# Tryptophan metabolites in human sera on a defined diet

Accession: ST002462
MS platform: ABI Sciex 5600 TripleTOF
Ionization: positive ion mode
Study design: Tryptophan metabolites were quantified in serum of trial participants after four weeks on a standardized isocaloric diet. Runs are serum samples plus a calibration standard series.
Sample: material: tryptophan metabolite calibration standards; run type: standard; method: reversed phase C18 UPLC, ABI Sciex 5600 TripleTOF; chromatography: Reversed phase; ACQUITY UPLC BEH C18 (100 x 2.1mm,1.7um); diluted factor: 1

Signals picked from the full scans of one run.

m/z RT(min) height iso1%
125.118 0.19 9.7e1 -
206.011 0.23 8.2e1 -
179.126 0.31 1.9e2 -
260.967 0.31 1.8e2 -
253.983 0.31 1.4e2 -
197.152 0.31 1.4e2 -
202.129 0.31 1.4e2 -
214.922 0.31 1.2e2 -
141.997 0.31 1.2e2 -
255.262 0.31 9.9e1 -
190.013 0.31 8.0e1 -
135.940 0.31 8.0e1 -
320.938 0.31 6.2e1 -
184.981 0.31 5.6e1 -
245.882 0.35 1.0e2 -
369.363 0.39 2.3e2 -
381.330 0.39 2.2e2 -
245.919 0.39 2.2e2 -
276.942 0.39 1.8e2 -
113.142 0.39 1.7e2 -
356.122 0.39 1.7e2 -
138.070 0.39 1.5e2 -
121.113 0.39 1.4e2 -
244.989 0.39 1.4e2 -
148.057 0.39 1.2e2 -
327.116 0.39 1.2e2 -
211.168 0.39 1.2e2 -
123.128 0.39 1.1e2 -
196.910 0.39 9.9e1 -
237.971 0.39 9.6e1 -
134.084 0.39 8.2e1 -
148.992 0.39 8.1e1 -
109.086 0.39 7.9e1 -
130.021 0.39 7.1e1 -
163.091 0.39 6.8e1 -
156.082 0.42 7.3e1 -
113.070 0.42 6.6e1 -
223.933 0.46 2.1e2 -
209.964 0.46 1.9e2 -
157.102 0.50 1.6e2 -
173.981 0.50 7.8e1 -
183.947 0.50 7.8e1 -
179.948 0.50 6.1e1 -
127.984 0.54 1.0e2 -
121.077 0.54 7.7e1 -
155.123 0.54 5.6e1 -
373.150 0.58 2.3e2 -
122.976 0.58 1.6e2 -
212.905 0.58 1.5e2 -
148.949 0.58 1.5e2 -
175.059 0.58 1.3e2 -
139.089 0.58 7.8e1 -
198.097 0.58 6.1e1 -
335.169 0.62 2.0e2 -
247.921 0.62 1.9e2 -
201.911 0.62 1.3e2 -
203.075 0.62 1.3e2 -
82.020 0.62 1.1e2 -
257.278 0.62 8.3e1 -
186.005 0.62 7.9e1 -
147.039 0.62 7.2e1 -
96.669 0.62 6.8e1 -
111.127 0.62 6.7e1 -
148.055 0.62 5.9e1 -
215.150 0.62 5.5e1 -
239.264 0.65 2.3e2 -
165.107 0.65 2.0e2 -
235.197 0.65 1.9e2 -
104.018 0.65 1.9e2 -
135.057 0.65 1.8e2 -
133.040 0.65 1.8e2 -
158.134 0.65 1.7e2 -
143.096 0.65 1.6e2 -
464.498 0.65 1.5e2 -
170.100 0.65 1.5e2 -
187.979 0.65 1.5e2 -
230.127 0.65 1.4e2 -
91.513 0.65 1.4e2 -
128.044 0.65 1.4e2 -
141.107 0.65 1.4e2 -
133.942 0.65 1.3e2 -
243.994 0.65 1.2e2 -
195.137 0.65 1.2e2 -
227.168 0.65 1.1e2 -
145.049 0.65 1.1e2 -
157.114 0.65 1.0e2 -
184.118 0.65 1.0e2 -
68.999 0.65 9.2e1 -
109.075 0.65 8.6e1 -
186.132 0.65 8.1e1 -
188.113 0.65 8.1e1 -
209.118 0.65 7.4e1 -
236.197 0.65 7.3e1 -
125.107 0.65 6.2e1 -
253.209 0.69 9.3e1 -
95.057 0.69 7.3e1 -
147.059 0.69 7.0e1 -
132.015 0.69 7.0e1 -
151.092 0.69 6.9e1 -
76.045 0.69 5.5e1 -
279.194 0.73 2.3e2 -
218.893 0.73 1.9e2 -
270.310 0.73 1.9e2 -
234.119 0.73 1.7e2 -
127.086 0.73 1.7e2 -
130.098 0.73 1.6e2 -
127.986 0.73 1.2e2 -
181.141 0.73 1.1e2 -
99.957 0.73 1.0e2 -
214.919 0.73 1.0e2 -
159.129 0.73 7.1e1 -
146.132 0.73 4.8e1 -
84.087 0.73 4.8e1 -
69.999 0.77 1.7e2 -
116.117 0.77 1.4e2 -
100.120 0.77 1.0e2 -
130.020 0.77 6.8e1 -
144.116 0.81 2.3e2 -
114.101 0.81 2.3e2 -
121.040 0.81 2.3e2 -
371.365 0.81 2.3e2 -
138.001 0.81 2.3e2 -
253.983 0.81 2.2e2 -
132.975 0.81 2.2e2 -
153.107 0.81 2.0e2 -
166.103 0.81 2.0e2 -
80.030 0.81 2.0e2 -
354.367 0.81 2.0e2 -
218.952 0.81 1.9e2 -
191.957 0.81 1.9e2 -
211.134 0.81 1.8e2 -
199.131 0.81 1.8e2 -
215.996 0.81 1.7e2 -
144.080 0.81 1.6e2 -
161.110 0.81 1.6e2 -
190.130 0.81 1.5e2 -
177.001 0.81 1.5e2 -
125.110 0.81 1.5e2 -
211.167 0.81 1.3e2 -
130.085 0.81 1.3e2 -
97.073 0.81 1.2e2 -
133.114 0.81 1.0e2 -
79.004 0.81 9.9e1 -
122.073 0.81 9.8e1 -
125.074 0.81 8.3e1 -
105.043 0.81 6.1e1 -
128.120 0.85 1.4e2 -
196.905 0.85 7.9e1 -
170.116 0.85 5.8e1 -
104.960 0.85 5.2e1 -
57.938 0.85 5.2e1 -
81.944 0.88 8.6e1 -
168.088 0.88 8.6e1 -
207.972 0.96 2.2e2 -
151.937 0.96 2.1e2 -
384.350 0.96 2.1e2 -
279.194 0.96 2.0e2 -
185.946 0.96 1.9e2 -
193.937 0.96 1.8e2 -
143.004 0.96 1.6e2 -
203.076 0.96 1.4e2 -
369.359 0.96 1.3e2 -
169.112 0.96 1.3e2 -
320.940 0.96 1.1e2 -
140.975 0.96 1.1e2 -
152.085 0.96 9.8e1 -
163.016 0.96 6.3e1 -
181.953 1.00 1.9e2 -
177.004 1.00 1.7e2 -
84.003 1.00 1.1e2 -
183.130 1.00 9.6e1 -
154.104 1.00 8.1e1 -
119.099 1.00 7.8e1 -
70.996 1.00 7.5e1 -
111.091 1.00 5.7e1 -
220.136 1.04 2.3e2 -
142.101 1.04 1.9e2 -
245.885 1.04 1.8e2 -
235.197 1.04 1.8e2 -
160.980 1.04 1.6e2 -
167.123 1.04 1.4e2 -
155.124 1.04 1.1e2 -
327.119 1.04 9.0e1 -
93.077 1.04 7.4e1 -
199.191 1.04 7.0e1 -
137.978 1.04 5.8e1 -
156.118 1.08 1.1e2 -
101.069 1.08 6.7e1 -
100.048 1.08 6.4e1 -
88.082 1.08 5.6e1 -
197.931 1.11 2.2e2 -
242.918 1.11 2.1e2 -
83.056 1.11 1.9e2 -
86.103 1.11 1.4e2 -
196.909 1.11 1.3e2 -
133.041 1.11 1.2e2 -
253.211 1.11 1.2e2 -
147.966 1.11 1.1e2 -
211.130 1.11 1.1e2 -
178.143 1.11 8.3e1 -
131.963 1.19 1.9e2 -
131.130 1.19 1.2e2 -
257.279 1.23 2.2e2 -
109.110 1.23 1.7e2 -
234.115 1.34 1.9e2 -
160.114 1.34 1.4e2 -
141.083 1.34 1.3e2 -
218.894 1.34 1.3e2 -
93.079 1.34 9.6e1 -
137.004 1.34 7.8e1 -
219.923 1.34 6.7e1 -
243.995 1.38 6.7e1 -
74.943 1.38 6.1e1 -
53.942 1.38 6.0e1 -
70.070 1.38 5.5e1 -
73.070 1.38 4.7e1 -
77.044 1.38 4.7e1 -
146.948 1.42 1.4e2 -
172.010 1.42 1.3e2 -
127.159 1.42 1.3e2 -
143.004 1.42 1.2e2 -
137.075 1.42 1.1e2 -
132.977 1.42 1.0e2 -
189.147 1.42 8.9e1 -
81.039 1.42 5.0e1 -
69.049 1.46 2.0e2 -
212.905 1.46 9.3e1 -
109.038 1.46 8.7e1 -
253.938 1.46 7.5e1 -
230.130 1.46 7.5e1 -
82.021 1.46 7.3e1 -
105.962 1.46 5.5e1 -
102.961 1.50 2.3e2 -
139.977 1.50 2.2e2 -
116.937 1.50 2.1e2 -
172.114 1.50 2.1e2 -
367.348 1.50 1.9e2 -
381.328 1.50 1.8e2 -
227.166 1.50 1.7e2 -
155.988 1.50 1.7e2 -
104.017 1.50 1.7e2 -
123.093 1.50 1.5e2 -
141.997 1.50 1.5e2 -
290.897 1.50 1.4e2 -
464.497 1.50 1.2e2 -
139.053 1.50 1.2e2 -
96.670 1.50 1.1e2 -
135.129 1.50 1.1e2 -
111.127 1.50 1.0e2 -
211.134 1.50 9.1e1 -
206.011 1.50 9.0e1 -
273.924 1.50 8.6e1 -
172.880 1.50 8.2e1 -
187.127 1.50 7.9e1 -
127.089 1.50 7.7e1 -
57.038 1.50 4.7e1 -
185.113 1.54 9.9e1 -
174.002 1.57 9.6e1 -
149.076 1.57 5.0e1 -
221.181 1.61 9.3e1 -
85.001 1.61 5.1e1 -
242.919 1.65 1.7e2 -
181.001 1.65 1.7e2 -
140.085 1.65 1.5e2 -
278.942 1.65 1.3e2 -
139.088 1.65 9.3e1 -
125.071 1.65 9.1e1 -
122.092 1.65 8.5e1 -
197.115 1.65 7.6e1 -
173.980 1.65 6.8e1 -
128.119 1.65 6.2e1 -
180.086 1.65 5.3e1 -
125.998 1.65 5.3e1 -
150.091 1.73 6.5e1 -
132.015 1.73 5.1e1 -
166.974 1.73 5.0e1 -
200.096 1.77 1.4e2 -
141.107 1.77 7.8e1 -
120.093 1.77 6.2e1 -
170.135 1.77 4.9e1 -
126.067 1.80 2.0e2 -
185.947 1.80 1.5e2 -
85.035 1.80 8.9e1 -
113.070 1.80 8.8e1 -
68.998 1.84 7.1e1 -
72.086 1.84 5.6e1 -
169.213 1.88 2.3e2 -
213.147 1.88 2.2e2 -
99.125 1.88 2.2e2 -
98.992 1.88 2.2e2 -
113.143 1.88 2.2e2 -
392.336 1.88 2.1e2 -
131.999 1.88 2.1e2 -
203.076 1.88 2.0e2 -
371.362 1.88 1.9e2 -
121.039 1.88 1.9e2 -
171.165 1.88 1.8e2 -
234.966 1.88 1.8e2 -
297.295 1.88 1.8e2 -
279.192 1.88 1.8e2 -
160.980 1.88 1.8e2 -
154.103 1.88 1.7e2 -
81.076 1.88 1.7e2 -
369.359 1.88 1.7e2 -
242.917 1.88 1.7e2 -
247.921 1.88 1.6e2 -
242.284 1.88 1.6e2 -
253.984 1.88 1.6e2 -
144.975 1.88 1.6e2 -
213.947 1.88 1.6e2 -
130.084 1.88 1.5e2 -
147.967 1.88 1.5e2 -
116.081 1.88 1.5e2 -
229.244 1.88 1.4e2 -
276.943 1.88 1.4e2 -
127.160 1.88 1.3e2 -
207.971 1.88 1.3e2 -
143.096 1.88 1.2e2 -
137.110 1.88 1.1e2 -
259.921 1.88 1.1e2 -
174.132 1.88 1.1e2 -
153.144 1.88 1.1e2 -
177.075 1.88 1.1e2 -
161.110 1.88 9.7e1 -
191.127 1.88 9.2e1 -
159.130 1.88 8.8e1 -
125.108 1.88 8.6e1 -
167.123 1.88 8.2e1 -
163.091 1.88 7.6e1 -
132.114 1.88 7.6e1 -
138.105 1.88 7.4e1 -
123.128 1.88 7.0e1 -
119.966 1.88 6.5e1 -
355.152 1.88 6.3e1 -
148.950 1.92 1.8e2 -
129.066 1.92 1.6e2 -
141.177 1.92 1.4e2 -
140.976 1.92 1.4e2 -
131.943 1.92 1.0e2 -
237.966 1.92 7.2e1 -
260.892 1.92 6.5e1 -
87.931 1.92 5.5e1 -
62.027 1.92 4.4e1 -
241.912 2.00 2.3e2 -
179.004 2.00 2.2e2 -
128.076 2.00 1.9e2 -
381.328 2.00 1.9e2 -
141.083 2.00 1.4e2 -
130.098 2.00 1.3e2 -
226.288 2.00 1.2e2 -
128.044 2.00 1.1e2 -
183.127 2.00 1.1e2 -
109.038 2.00 9.5e1 -
157.113 2.00 9.3e1 -
213.911 2.00 8.3e1 -
156.083 2.00 7.3e1 -
199.191 2.00 7.1e1 -
217.183 2.00 6.1e1 -
188.079 2.00 6.0e1 -
143.950 2.03 1.2e2 -
125.072 2.03 1.1e2 -
129.969 2.03 1.1e2 -
184.980 2.03 7.2e1 -
154.069 2.03 6.1e1 -
98.068 2.07 9.2e1 -
75.050 2.07 8.8e1 -
181.118 2.07 7.1e1 -
79.060 2.07 6.8e1 -
70.070 2.07 5.7e1 -
185.210 2.07 5.6e1 -
206.109 2.07 5.4e1 -
111.054 2.11 1.5e2 -
102.963 2.11 1.2e2 -
174.074 2.15 2.2e2 -
118.077 2.15 1.8e2 -
164.089 2.15 1.4e2 -
150.070 2.15 1.3e2 -
189.885 2.15 5.8e1 -
135.093 2.15 5.1e1 -
172.009 2.19 2.2e2 -
139.052 2.19 2.1e2 -
146.947 2.19 1.8e2 -
153.071 2.19 1.6e2 -
349.330 2.19 1.5e2 -
174.000 2.19 1.4e2 -
166.104 2.19 1.4e2 -
87.050 2.19 1.2e2 -
224.094 2.19 1.1e2 -
215.150 2.19 1.0e2 -
56.945 2.19 9.2e1 -
246.890 2.23 1.5e2 -
153.107 2.23 1.2e2 -
71.054 2.23 9.0e1 -
230.128 2.23 8.0e1 -
95.980 2.23 7.4e1 -
253.981 2.26 1.6e2 -
203.074 2.26 1.5e2 -
174.129 2.26 1.4e2 -
133.041 2.26 1.4e2 -
253.210 2.26 1.3e2 -
